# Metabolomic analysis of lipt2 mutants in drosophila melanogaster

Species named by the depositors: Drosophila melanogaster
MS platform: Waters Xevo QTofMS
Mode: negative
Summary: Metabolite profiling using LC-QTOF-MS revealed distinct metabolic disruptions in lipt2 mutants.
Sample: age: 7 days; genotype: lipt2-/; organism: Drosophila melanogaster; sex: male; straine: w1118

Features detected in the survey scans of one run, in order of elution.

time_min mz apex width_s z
7.99 177.040 1.6e1 4 -
8.00 144.067 2.5e1 5 -
8.00 178.085 1.5e1 5 -
8.00 130.947 1.4e1 11 -
8.00 142.020 1.4e1 6 -
8.00 102.959 9.2e0 8 -
8.00 125.045 6.1e0 5 -
8.01 119.033 1.8e1 11 -
8.01 202.093 1.8e1 7 -
8.01 173.044 9.1e0 6 -
8.01 352.954 7.1e0 11 -
8.02 205.040 4.1e0 5 -
8.04 227.031 2.2e1 4 -
8.04 282.134 9.1e0 11 -
8.05 143.980 5.2e0 8 -
8.06 116.973 1.9e1 11 -
8.06 128.004 7.1e0 8 -
8.07 128.959 2.9e1 17 -
8.09 134.945 1.1e1 5 -
8.09 187.063 5.3e0 6 -
8.09 91.003 3.0e0 4 -
8.11 134.892 8.8e0 6 -
8.11 112.896 7.1e0 8 -
8.12 111.006 9.1e0 11 -
8.12 196.091 4.1e0 6 -
8.13 161.079 8.1e0 6 -
8.14 119.036 2.0e1 4 -
8.14 199.806 2.0e1 8 -
8.14 202.091 1.4e1 4 -
8.14 117.015 9.3e0 7 -
8.15 85.029 1.6e1 8 -
8.15 283.140 3.0e0 6 -
8.16 133.011 7.4e0 3 -
8.16 114.054 5.1e0 8 -
8.18 108.902 2.3e1 13 -
8.18 202.986 1.8e1 4 -
8.18 221.088 4.0e0 4 -
8.18 178.939 3.0e0 4 -
8.18 143.069 2.6e0 4 -
8.19 112.987 2.4e1 27 -
8.19 159.068 1.5e1 9 -
8.19 246.077 1.4e1 6 -
8.19 228.156 7.1e0 3 -
8.19 91.000 7.1e0 7 -
8.19 290.162 7.1e0 6 -
8.19 103.039 7.0e0 9 -
8.19 71.014 4.1e0 8 -
8.20 120.928 7.1e0 8 -
8.20 336.969 5.1e0 6 -
8.20 352.945 4.1e0 6 -
8.21 244.075 2.7e1 5 -
8.21 101.026 7.1e0 9 -
8.22 157.994 2.7e1 18 -
8.25 119.032 2.6e1 4 -
8.25 201.095 3.7e0 3 -
8.26 184.061 1.3e1 19 -
8.26 160.839 5.1e0 8 -
8.27 89.025 1.2e1 20 -
8.27 168.834 4.1e0 5 -
8.28 87.046 1.9e1 8 -
8.28 96.964 1.6e1 4 -
8.28 128.006 4.4e0 5 -
8.28 114.052 4.1e0 11 -
8.28 172.095 4.1e0 6 -
8.29 85.029 2.6e1 12 -
8.29 171.031 1.9e1 6 -
8.29 99.044 7.7e0 8 -
8.29 201.023 5.0e0 8 -
8.30 100.932 1.1e1 12 -
8.32 157.992 2.6e1 5 -
8.32 116.973 2.0e1 20 -
8.32 60.018 1.0e1 22 -
8.32 172.839 4.1e0 7 -
8.32 298.998 3.0e0 7 -
8.33 100.936 1.2e1 4 -
8.33 172.095 4.1e0 6 -
8.34 94.924 8.1e0 4 -
8.35 282.130 1.2e1 9 -
8.35 346.056 1.1e1 6 -
8.36 133.015 1.0e1 4 -
8.36 145.049 4.1e0 7 -
8.37 157.996 2.3e1 4 -
8.37 200.097 2.0e1 20 -
8.37 717.938 7.1e0 5 -
8.37 406.918 3.0e0 3 -
8.39 161.080 1.3e1 32 -
8.39 101.934 2.0e0 5 -
8.40 384.991 6.1e0 4 -
8.41 338.992 1.5e1 6 -
8.41 89.023 1.1e1 10 -
8.41 130.945 1.1e1 6 -
8.41 120.926 8.3e0 11 -
8.41 74.940 8.2e0 30 -
8.41 218.010 4.7e0 15 -
8.41 103.043 3.0e0 11 -
8.42 105.016 5.1e0 10 -
8.42 88.047 2.0e0 8 -
8.43 108.901 1.9e1 6 -
8.43 96.963 1.7e1 12 -
8.43 102.956 1.2e1 5 -
8.43 120.931 7.1e0 8 -
8.44 195.815 1.7e1 10 -
8.46 217.053 1.4e1 5 -
8.46 91.004 4.1e0 8 -
8.47 181.069 2.4e1 31 -
8.47 171.063 5.6e0 6 -
8.48 118.971 9.4e0 16 -
8.49 119.036 2.1e1 22 -
8.49 110.901 1.8e1 24 -
8.49 105.022 5.1e0 11 -
8.50 112.985 2.2e1 18 -
8.50 134.943 1.3e1 8 -
8.50 126.058 6.9e0 5 -
8.50 182.074 4.1e0 6 -
8.51 204.030 1.6e1 6 -
8.51 112.041 6.1e0 6 -
8.51 71.018 2.0e0 5 -
8.51 99.010 1.7e0 7 -
8.53 197.809 1.8e1 13 -
8.53 205.031 1.2e1 16 -
8.53 170.049 9.8e0 5 -
8.53 85.033 7.1e0 6 -
8.54 102.953 1.4e1 6 -
8.54 101.022 4.1e0 7 -
8.55 281.130 4.5e0 7 -
8.56 87.010 1.0e1 11 -
8.57 89.026 1.5e1 11 -
8.58 127.041 1.1e1 6 -
8.58 74.942 7.1e0 7 -
8.58 133.013 5.8e0 7 -
8.60 157.995 2.5e1 10 -
8.60 118.972 8.1e0 10 -
8.60 170.840 7.1e0 7 -
8.61 181.072 2.0e1 6 -
8.61 120.929 1.1e1 5 -
8.61 191.024 6.1e0 5 -
8.61 132.876 3.0e0 6 -
8.62 116.975 1.8e1 7 -
8.62 200.100 1.8e1 7 -
8.62 99.047 6.1e0 14 -
8.62 322.953 5.1e0 8 -
8.64 248.020 2.0e1 7 -
8.65 204.035 2.8e1 10 -
8.65 194.967 9.1e0 3 -
8.65 92.931 9.1e0 4 -
8.65 352.942 9.1e0 8 -
8.65 178.999 4.1e0 6 -
8.67 442.015 1.5e1 3 -
8.67 156.099 7.1e0 6 -
8.67 179.058 3.0e0 5 -
8.68 113.022 1.5e1 6 -
8.68 205.032 1.1e1 6 -
8.68 85.031 1.1e1 11 -
8.68 285.976 4.1e0 7 -
8.68 105.017 3.0e0 9 -
8.69 205.038 1.1e1 6 -
8.69 743.072 1.0e1 5 -
8.69 338.939 8.1e0 7 -
8.70 248.026 2.1e1 7 -
8.70 142.019 1.7e1 4 -
8.70 112.903 5.1e0 8 -
8.71 282.135 7.1e0 6 -
8.72 201.027 6.1e0 12 -
8.72 201.103 4.1e0 9 -
8.76 181.065 2.7e1 6 -
8.76 157.992 1.9e1 6 -
8.76 134.945 1.7e1 8 -
8.76 197.809 1.3e1 8 -
8.77 108.903 2.4e1 26 -
8.77 94.928 7.1e0 4 -
8.77 104.957 5.1e0 10 -
8.77 354.936 4.1e0 6 -
8.77 154.094 2.0e0 8 -
8.78 107.053 2.0e0 8 -
8.81 254.968 8.1e0 6 -
8.83 119.036 2.2e1 13 -
8.83 282.127 6.1e0 5 -
8.83 121.029 4.1e0 8 -
8.84 181.062 2.9e1 6 -
8.84 202.988 1.7e1 7 -
8.84 202.096 1.3e1 13 -
8.84 60.021 7.7e0 6 -
8.85 284.994 2.0e1 5 -
8.85 127.043 9.6e0 4 -
8.85 94.928 4.2e0 5 -
8.85 188.087 3.0e0 4 -
8.86 248.039 1.6e1 5 -
8.86 213.052 8.1e0 4 -
8.86 143.981 6.1e0 10 -
8.88 132.944 2.5e1 6 -
8.88 96.965 1.1e1 6 -
8.88 125.049 8.1e0 8 -
8.88 240.954 5.1e0 4 -
8.89 87.009 1.3e1 11 -
8.90 118.971 6.4e0 8 -
8.93 74.946 7.1e0 5 -
8.95 85.032 6.0e0 8 -
8.95 113.984 3.0e0 4 -
8.96 142.021 1.7e1 13 -
8.96 155.000 3.0e0 5 -
